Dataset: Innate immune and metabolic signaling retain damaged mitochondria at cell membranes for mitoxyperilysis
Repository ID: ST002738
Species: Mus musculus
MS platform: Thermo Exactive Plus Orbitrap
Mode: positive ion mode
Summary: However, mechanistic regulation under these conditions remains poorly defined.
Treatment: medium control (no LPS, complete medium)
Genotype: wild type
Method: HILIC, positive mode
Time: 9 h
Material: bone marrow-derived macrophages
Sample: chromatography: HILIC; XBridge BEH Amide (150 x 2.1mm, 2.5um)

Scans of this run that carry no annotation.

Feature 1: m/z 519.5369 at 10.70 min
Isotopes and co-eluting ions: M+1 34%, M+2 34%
57.0701 4
71.0855 4
85.1011 3
242.2838 100

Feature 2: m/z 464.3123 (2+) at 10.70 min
56.0498 2
57.0702 2
58.0654 2
67.0543 4
69.0700 5
70.0652 4
81.0699 7
83.0855 4
84.0807 8
95.0855 7
97.1012 3
98.9841 5
109.1012 4
142.0264 3
155.0103 7
214.2528 23
215.2561 21
292.2993 100
310.3098 34
390.2760 6

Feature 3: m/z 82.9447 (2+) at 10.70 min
53.0026 2
53.0389 3
55.0546 100
56.0498 6
82.9449 32

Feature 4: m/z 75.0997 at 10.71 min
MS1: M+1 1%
75.0634 1
75.0998 100

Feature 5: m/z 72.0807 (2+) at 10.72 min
55.0546 8
57.0576 3
72.0808 100

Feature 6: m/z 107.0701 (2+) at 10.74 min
52.4232 3
57.7346 3
58.2667 3
63.0443 12
66.0341 4
69.9880 3
70.1410 3
70.2743 3
71.1888 3
76.2750 3
80.0227 3
81.0825 3
89.0597 100
98.8518 3
101.2990 3
107.0701 4
122.9718 4

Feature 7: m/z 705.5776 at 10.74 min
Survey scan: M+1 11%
60.0810 4
86.0963 14
87.0997 3
124.9998 6
184.0732 100
185.0767 25
186.0775 10

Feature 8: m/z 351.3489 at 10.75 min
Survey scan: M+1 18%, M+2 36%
57.0702 5
71.0856 4
85.1012 3
242.2840 100

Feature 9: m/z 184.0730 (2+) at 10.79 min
59.0606 2
60.0810 14
71.0730 2
84.0807 4
86.0964 62
96.0807 2
98.9841 2
102.0913 13
104.1069 2
124.9998 40
125.1073 18
184.0733 100

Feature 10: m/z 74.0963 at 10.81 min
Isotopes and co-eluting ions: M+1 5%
74.0600 1
74.0964 100

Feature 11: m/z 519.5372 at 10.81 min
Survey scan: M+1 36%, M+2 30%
57.0702 3
71.0856 4
85.1011 3
242.2839 100

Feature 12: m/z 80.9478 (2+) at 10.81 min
54.0342 24
54.3941 1
57.2187 1
77.3612 1
78.4721 1
79.0542 7
80.9479 100
88.9176 1
91.6234 7

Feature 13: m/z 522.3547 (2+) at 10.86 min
60.0810 5
86.0964 19
104.1069 69
124.9998 7
184.0733 100
242.2839 3
243.2873 3
339.2886 3

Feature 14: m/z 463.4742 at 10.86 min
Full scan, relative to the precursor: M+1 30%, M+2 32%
57.0701 3
71.0855 3
214.2527 100

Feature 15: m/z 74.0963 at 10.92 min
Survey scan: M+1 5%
74.0600 1
74.0964 100

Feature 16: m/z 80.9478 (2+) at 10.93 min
53.5679 1
53.9956 1
54.0342 2
55.4498 1
56.0656 1
59.2336 1
62.4840 1
70.6161 1
79.0543 3
80.9478 100
83.1972 1
83.1999 1
87.1045 1
97.6885 1

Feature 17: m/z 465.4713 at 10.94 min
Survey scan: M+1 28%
57.0701 3
71.0855 2
214.2527 100
215.2561 8
216.2596 3

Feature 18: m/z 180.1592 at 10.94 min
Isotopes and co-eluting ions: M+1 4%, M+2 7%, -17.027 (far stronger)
57.0457 6
80.9479 11
105.0335 100
131.9423 5
137.1077 11

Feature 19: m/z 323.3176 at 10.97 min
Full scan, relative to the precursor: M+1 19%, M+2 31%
57.0702 3
71.0855 2
214.2528 100

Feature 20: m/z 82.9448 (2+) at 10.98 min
53.0025 2
53.0389 3
55.0545 100
56.0498 3
82.9448 34

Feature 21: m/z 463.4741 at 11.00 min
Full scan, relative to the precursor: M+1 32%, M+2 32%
57.0701 3
71.0855 2
214.2527 100

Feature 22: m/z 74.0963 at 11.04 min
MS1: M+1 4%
74.0600 1
74.0964 100

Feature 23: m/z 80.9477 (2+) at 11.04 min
51.0197 1
54.0342 16
65.4579 1
65.7261 1
71.4025 1
79.0542 2
80.9478 100
82.4798 1
83.8753 1
86.8955 1
87.0913 1
90.1212 1
91.6225 3

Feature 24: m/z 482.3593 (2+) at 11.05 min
57.0702 4
60.0810 5
62.0602 4
71.0856 4
85.1011 3
86.0964 16
104.1069 100
124.9998 9
184.0733 37
310.3097 3
341.3044 16

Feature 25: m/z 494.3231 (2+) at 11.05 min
60.0810 6
86.0964 21
104.1069 75
124.9998 7
184.0733 100
311.2574 3

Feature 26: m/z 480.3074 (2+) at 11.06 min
55.0546 5
57.0338 5
57.0702 7
62.0602 29
67.0543 9
69.0700 15
71.0856 5
81.0698 13
83.0855 15
86.0964 13
93.0699 4
95.0855 16
97.1012 15
98.9841 5
104.1069 40
109.1012 8
111.1168 5
121.1012 7
123.1168 5
124.9998 7
135.1167 6
149.1325 4
155.0104 9
181.0260 5
184.0733 20
265.2521 5
308.2942 20
339.2886 100

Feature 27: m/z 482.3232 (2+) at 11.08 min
57.0701 3
60.0810 5
71.0855 3
85.1011 2
86.0964 16
104.1069 100
124.9998 9
184.0733 36
341.3043 9

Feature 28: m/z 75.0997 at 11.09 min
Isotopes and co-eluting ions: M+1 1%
75.0553 1
75.0998 100

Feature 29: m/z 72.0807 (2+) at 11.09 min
55.0545 8
57.0576 3
72.0808 100

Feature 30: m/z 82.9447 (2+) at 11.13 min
53.0389 3
55.0546 100
82.9449 41
91.6220 3

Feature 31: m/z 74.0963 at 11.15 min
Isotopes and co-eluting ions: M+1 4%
74.0601 1
74.0964 100

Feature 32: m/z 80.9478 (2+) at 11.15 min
50.7102 1
51.7097 1
52.2424 1
54.0342 13
60.5244 1
64.1471 2
66.2358 1
68.5177 1
73.7582 1
74.1304 1
79.0543 6
80.9479 100
91.6221 2

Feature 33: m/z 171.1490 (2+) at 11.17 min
55.0546 5
70.0652 2
72.0444 50
72.0808 3
83.0855 14
89.0709 82
111.0918 6
112.0950 16
126.1278 3
135.0634 3
153.0740 26
153.1388 2
171.1492 100

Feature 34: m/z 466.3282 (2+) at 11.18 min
69.0700 2
83.0855 3
84.0808 8
86.0964 3
98.9842 3
104.1070 6
124.9999 2
155.0104 7
184.0734 7
294.3151 100
312.3257 25
392.2925 4

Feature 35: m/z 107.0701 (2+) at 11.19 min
55.4246 3
62.8395 3
63.0442 14
70.3324 3
74.1279 3
87.4548 3
88.1761 3
89.0596 100
89.5668 4
94.1816 3
109.6796 3
110.8635 3

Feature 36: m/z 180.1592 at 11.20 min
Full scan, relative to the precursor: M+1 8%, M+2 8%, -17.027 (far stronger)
80.9478 100
103.9916 18
134.9568 21
137.1074 25
162.0917 23

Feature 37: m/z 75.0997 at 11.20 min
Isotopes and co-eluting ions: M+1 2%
75.0998 100

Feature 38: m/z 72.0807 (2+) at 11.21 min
55.0546 8
57.0576 3
72.0808 100

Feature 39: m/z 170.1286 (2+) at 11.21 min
59.0606 6
68.0496 7
70.0652 15
92.0494 4
93.0573 4
111.0917 96
112.0757 4
134.0600 18
152.0706 100
170.1287 11

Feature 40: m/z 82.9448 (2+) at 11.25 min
53.0025 2
53.0389 3
55.0545 100
56.0498 2
82.9448 43

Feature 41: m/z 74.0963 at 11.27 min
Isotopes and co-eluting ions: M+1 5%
74.0600 1
74.0964 100

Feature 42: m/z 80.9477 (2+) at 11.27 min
54.0342 9
62.4407 1
79.0542 2
80.9478 100
91.6219 3
94.0328 1
95.4917 1

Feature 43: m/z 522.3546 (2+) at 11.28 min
60.0810 6
86.0963 19
104.1069 69
124.9998 7
184.0732 100
339.2885 3

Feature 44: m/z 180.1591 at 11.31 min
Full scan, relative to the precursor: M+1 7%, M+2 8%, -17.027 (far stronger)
80.9478 100
101.9786 18
130.9072 18
131.0077 22

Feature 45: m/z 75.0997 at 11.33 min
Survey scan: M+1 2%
75.0634 1
75.0998 100

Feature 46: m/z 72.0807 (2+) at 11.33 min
55.0545 8
56.0497 1
57.0576 2
72.0808 100

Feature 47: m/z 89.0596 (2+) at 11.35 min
57.9644 3
58.0290 3
61.3534 3
62.2430 2
65.0912 2
68.5897 3
70.1089 2
72.0444 6
72.0808 6
72.9371 7
74.9976 5
75.4961 5
77.9987 14
78.8394 3
79.7329 3
83.9073 3
84.0029 3
86.5057 3
87.0040 58
89.0597 100
90.9477 17
91.5831 3
96.0095 4
99.2475 3
107.9823 3
108.9582 14

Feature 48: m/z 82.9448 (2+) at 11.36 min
53.0389 3
55.0545 100
56.0497 3
82.9448 44
91.6215 3

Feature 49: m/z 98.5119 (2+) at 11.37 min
54.0341 4
55.0545 13
56.0498 75
57.0450 24
57.0701 5
69.0574 5
70.0652 100
71.0604 5
71.0686 3
71.0855 4
75.4960 3
77.9987 6
79.0542 9
81.0447 34
81.0699 20
87.0040 67
87.5057 3
90.9479 2
91.6230 4
96.0092 3
108.9583 4
113.9636 34
131.9744 11
170.8794 3
181.3394 3
194.4212 2
195.2444 2
196.1740 3

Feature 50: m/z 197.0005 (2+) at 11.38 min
70.9579 6
80.9478 100
88.9684 4
111.9844 34
114.9478 2
129.9950 11
132.9583 31
150.9688 52
155.9742 41
173.9848 33

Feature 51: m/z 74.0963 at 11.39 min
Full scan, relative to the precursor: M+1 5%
74.0600 1
74.0964 100
